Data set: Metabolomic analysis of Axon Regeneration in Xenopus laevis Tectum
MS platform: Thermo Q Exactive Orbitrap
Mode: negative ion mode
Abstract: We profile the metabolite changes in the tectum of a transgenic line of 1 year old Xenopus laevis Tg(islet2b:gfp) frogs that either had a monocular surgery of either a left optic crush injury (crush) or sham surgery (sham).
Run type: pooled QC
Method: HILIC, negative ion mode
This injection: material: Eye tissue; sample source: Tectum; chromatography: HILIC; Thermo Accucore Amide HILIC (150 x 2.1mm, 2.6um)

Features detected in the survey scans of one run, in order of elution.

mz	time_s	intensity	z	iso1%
160.935	880	9.6e4	-	-
137.891	880	9.4e4	-	-
143.107	881	3.2e5	-	-
116.003	881	2.6e5	-	-
72.942	881	2.2e5	-	-
118.000	881	2.0e5	-	-
197.038	881	6.6e4	-	-
107.043	881	5.6e4	-	-
164.836	882	1.1e6	-	-
83.024	882	4.9e5	-	-
99.019	882	6.6e4	-	-
172.147	882	5.7e4	-	-
188.897	883	8.5e5	-	-
197.812	883	2.4e5	-	-
123.901	884	1.0e6	-	-
196.811	884	6.8e5	1	9
136.862	884	6.2e5	-	-
164.839	884	5.8e5	-	-
158.846	884	4.4e5	-	-
125.899	884	4.1e5	1	14
125.898	884	2.8e5	-	-
187.861	884	2.5e5	-	-
166.832	884	2.2e5	-	-
217.963	884	2.2e5	-	-
136.861	884	2.1e5	-	-
157.872	884	2.0e5	-	-
223.798	884	1.8e5	-	-
221.800	884	1.8e5	-	-
195.815	884	1.7e5	-	-
146.908	884	1.2e5	-	-
197.801	884	1.1e5	-	-
138.859	884	1.1e5	-	-
142.974	884	9.9e4	-	-
225.796	884	8.5e4	-	-
106.040	886	4.6e5	-	-
134.864	887	1.1e6	-	-
195.806	887	1.7e5	-	-
172.027	887	7.6e4	-	-
126.904	888	7.0e4	-	-
115.920	889	1.2e6	-	-
